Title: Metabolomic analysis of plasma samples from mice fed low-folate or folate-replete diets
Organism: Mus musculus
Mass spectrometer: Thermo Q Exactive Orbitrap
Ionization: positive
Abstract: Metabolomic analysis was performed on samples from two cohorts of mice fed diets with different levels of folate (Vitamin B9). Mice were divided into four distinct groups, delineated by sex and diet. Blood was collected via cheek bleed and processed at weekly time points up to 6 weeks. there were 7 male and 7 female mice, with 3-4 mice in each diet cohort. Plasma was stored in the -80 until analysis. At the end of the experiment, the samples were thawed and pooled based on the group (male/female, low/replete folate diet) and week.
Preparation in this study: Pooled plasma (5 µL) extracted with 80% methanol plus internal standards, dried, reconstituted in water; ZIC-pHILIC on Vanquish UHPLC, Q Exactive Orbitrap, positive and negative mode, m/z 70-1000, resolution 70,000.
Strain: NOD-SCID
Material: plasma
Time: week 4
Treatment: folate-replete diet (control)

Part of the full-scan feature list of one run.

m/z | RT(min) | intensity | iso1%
889.730 | 8.41 | 2.1e5 | 116
275.103 | 8.41 | 1.5e5 | -
193.095 | 8.41 | 1.4e5 | -
173.154 | 8.41 | 1.3e5 | -
904.589 | 8.41 | 1.1e5 | -
370.158 | 8.41 | 9.9e4 | -
334.139 | 8.43 | 8.4e5 | 20
247.058 | 8.43 | 5.1e5 | -
803.229 | 8.43 | 4.5e5 | -
970.141 | 8.43 | 4.4e5 | -
809.393 | 8.43 | 3.0e5 | -
858.430 | 8.43 | 2.7e5 | -
260.124 | 8.43 | 2.0e5 | -
269.040 | 8.43 | 1.9e5 | -
169.036 | 8.43 | 1.9e5 | -
233.063 | 8.43 | 1.9e5 | -
915.659 | 8.43 | 1.5e5 | -
107.083 | 8.43 | 1.4e5 | -
281.030 | 8.43 | 1.3e5 | -
988.811 | 8.45 | 6.5e5 | -
271.092 | 8.45 | 5.5e5 | -
181.033 | 8.45 | 5.1e5 | -
139.050 | 8.45 | 5.1e5 | -
988.587 | 8.45 | 5.0e5 | 131
126.091 | 8.45 | 1.9e5 | -
181.009 | 8.45 | 1.7e5 | -
368.143 | 8.45 | 1.6e5 | -
708.088 | 8.45 | 1.2e5 | -
988.700 | 8.47 | 6.0e5 | -
188.103 | 8.47 | 3.9e5 | -
383.203 | 8.47 | 3.7e5 | -
910.327 | 8.47 | 2.9e5 | -
890.029 | 8.47 | 2.7e5 | -
803.585 | 8.47 | 2.2e5 | -
758.941 | 8.47 | 2.0e5 | -
235.092 | 8.47 | 1.5e5 | -
178.123 | 8.47 | 1.3e5 | -
259.092 | 8.49 | 9.1e5 | -
203.015 | 8.49 | 6.9e5 | -
889.831 | 8.49 | 2.3e5 | -
245.113 | 8.49 | 1.7e5 | -
718.838 | 8.49 | 1.7e5 | -
198.113 | 8.49 | 1.1e5 | -
339.077 | 8.49 | 1.1e5 | -
90.055 | 8.51 | 9.7e5 | -
176.128 | 8.51 | 4.7e5 | -
262.129 | 8.51 | 3.1e5 | -
346.161 | 8.51 | 2.9e5 | -
205.118 | 8.51 | 2.2e5 | -
127.050 | 8.51 | 1.8e5 | -
227.103 | 8.51 | 1.4e5 | -
836.544 | 8.51 | 1.4e5 | -
126.074 | 8.51 | 1.1e5 | -
134.081 | 8.53 | 7.8e5 | -
112.087 | 8.53 | 7.0e5 | -
853.747 | 8.53 | 2.6e5 | -
803.526 | 8.53 | 2.3e5 | -
803.643 | 8.53 | 2.1e5 | -
864.575 | 8.53 | 9.7e4 | -
219.027 | 8.55 | 3.4e5 | -
758.659 | 8.55 | 2.7e5 | -
676.036 | 8.55 | 2.1e5 | -
126.895 | 8.55 | 1.3e5 | -
102.091 | 8.55 | 1.3e5 | -
217.107 | 8.55 | 1.1e5 | -
212.012 | 8.57 | 4.0e5 | -
743.692 | 8.57 | 2.7e5 | -
676.263 | 8.57 | 2.1e5 | -
430.380 | 8.57 | 1.7e5 | -
837.613 | 8.57 | 1.1e5 | -
154.044 | 8.57 | 1.1e5 | -
782.728 | 8.57 | 9.6e4 | -
212.081 | 8.59 | 3.5e5 | -
890.130 | 8.59 | 3.3e5 | -
87.399 | 8.59 | 2.3e5 | -
676.128 | 8.59 | 2.1e5 | -
782.779 | 8.59 | 2.0e5 | -
318.939 | 8.59 | 2.0e5 | -
247.140 | 8.59 | 2.0e5 | -
871.624 | 8.59 | 1.9e5 | -
124.897 | 8.59 | 1.6e5 | -
866.293 | 8.59 | 1.5e5 | -
292.035 | 8.59 | 1.3e5 | -
748.076 | 8.59 | 1.2e5 | -
837.546 | 8.59 | 9.9e4 | -
520.340 | 8.59 | 8.5e4 | -
212.085 | 8.61 | 9.7e5 | -
853.556 | 8.61 | 5.8e5 | -
212.177 | 8.61 | 4.4e5 | -
206.102 | 8.61 | 3.7e5 | -
159.051 | 8.61 | 3.0e5 | -
385.003 | 8.61 | 2.7e5 | -
257.149 | 8.61 | 2.6e5 | -
212.078 | 8.61 | 2.0e5 | -
84.396 | 8.61 | 1.7e5 | -
169.036 | 8.61 | 1.5e5 | -
370.354 | 8.61 | 9.9e4 | -
147.076 | 8.61 | 9.5e4 | -
87.175 | 8.61 | 7.6e4 | -
975.281 | 8.63 | 4.1e5 | -
844.312 | 8.63 | 3.8e5 | 37
803.290 | 8.63 | 3.3e5 | -
322.107 | 8.63 | 2.5e5 | -
743.741 | 8.63 | 2.5e5 | -
308.091 | 8.63 | 1.7e5 | -
871.925 | 8.63 | 1.5e5 | -
391.960 | 8.63 | 1.4e5 | -
174.040 | 8.63 | 1.1e5 | -
732.552 | 8.63 | 1.0e5 | -
313.983 | 8.65 | 3.8e5 | -
743.592 | 8.65 | 2.3e5 | -
320.081 | 8.65 | 8.8e4 | -
248.113 | 8.67 | 2.7e5 | -
398.058 | 8.67 | 2.5e5 | -
80.948 | 8.67 | 2.2e5 | -
502.033 | 8.67 | 1.7e5 | -
249.023 | 8.67 | 1.4e5 | -
170.118 | 8.67 | 8.0e4 | -
379.051 | 8.69 | 2.5e5 | -
87.399 | 8.69 | 2.1e5 | -
284.060 | 8.69 | 1.5e5 | -
490.120 | 8.71 | 6.8e5 | -
554.057 | 8.71 | 1.1e5 | -
853.494 | 8.73 | 5.9e5 | -
174.076 | 8.73 | 2.3e5 | -
340.047 | 8.75 | 1.0e6 | -
499.056 | 8.75 | 9.8e5 | -
444.056 | 8.75 | 9.0e5 | -
501.054 | 8.75 | 7.8e5 | -
717.059 | 8.75 | 7.5e5 | -
497.059 | 8.75 | 6.7e5 | -
709.071 | 8.75 | 6.2e5 | -
448.050 | 8.75 | 6.1e5 | -
179.041 | 8.75 | 4.3e5 | -
177.043 | 8.75 | 4.0e5 | -
285.047 | 8.75 | 3.9e5 | -
342.044 | 8.75 | 3.8e5 | -
489.124 | 8.75 | 3.7e5 | -
442.059 | 8.75 | 3.5e5 | -
391.053 | 8.75 | 3.3e5 | -
503.051 | 8.75 | 3.3e5 | -
333.098 | 8.75 | 3.2e5 | -
393.050 | 8.75 | 3.1e5 | -
287.044 | 8.75 | 2.6e5 | -
283.050 | 8.75 | 2.6e5 | -
276.074 | 8.75 | 2.4e5 | -
660.062 | 8.75 | 2.2e5 | -
658.065 | 8.75 | 1.8e5 | -
662.059 | 8.75 | 1.8e5 | -
607.059 | 8.75 | 1.7e5 | -
707.074 | 8.75 | 1.7e5 | -
181.037 | 8.75 | 1.5e5 | -
255.067 | 8.75 | 1.1e5 | -
163.060 | 8.77 | 8.7e5 | -
127.039 | 8.77 | 7.0e5 | -
97.028 | 8.77 | 6.0e5 | -
336.053 | 8.77 | 5.5e5 | -
287.129 | 8.77 | 5.2e5 | -
315.088 | 8.77 | 3.0e5 | -
719.057 | 8.77 | 2.8e5 | -
450.047 | 8.77 | 2.7e5 | -
368.135 | 8.77 | 2.6e5 | -
109.028 | 8.77 | 2.5e5 | -
264.108 | 8.77 | 2.4e5 | -
204.087 | 8.77 | 2.2e5 | -
975.352 | 8.77 | 2.1e5 | -
256.115 | 8.77 | 2.0e5 | -
389.056 | 8.77 | 2.0e5 | -
234.097 | 8.78 | 9.0e5 | -
144.066 | 8.78 | 7.2e5 | -
130.050 | 8.78 | 3.3e5 | -
975.209 | 8.78 | 3.1e5 | -
975.421 | 8.78 | 3.0e5 | -
873.564 | 8.78 | 2.7e5 | -
216.086 | 8.78 | 2.2e5 | -
213.094 | 8.80 | 8.2e5 | -
383.115 | 8.80 | 8.2e5 | -
304.100 | 8.80 | 6.4e5 | -
494.079 | 8.80 | 6.0e5 | -
323.000 | 8.80 | 5.9e5 | -
84.285 | 8.80 | 5.5e5 | -
219.134 | 8.80 | 4.2e5 | -
230.113 | 8.80 | 3.9e5 | -
87.399 | 8.80 | 3.1e5 | -
511.049 | 8.80 | 2.6e5 | -
84.396 | 8.80 | 2.5e5 | -
84.508 | 8.80 | 1.7e5 | -
274.090 | 8.82 | 5.9e5 | -
579.151 | 8.82 | 5.6e5 | -
218.150 | 8.82 | 5.2e5 | -
219.026 | 8.82 | 4.8e5 | -
743.692 | 8.82 | 4.0e5 | -
161.092 | 8.82 | 2.6e5 | -
602.189 | 8.84 | 8.9e5 | -
84.044 | 8.84 | 8.5e5 | -
235.080 | 8.84 | 7.2e5 | -
487.181 | 8.84 | 5.3e5 | -
803.230 | 8.84 | 5.2e5 | -
890.029 | 8.84 | 4.4e5 | -
502.161 | 8.84 | 2.9e5 | -
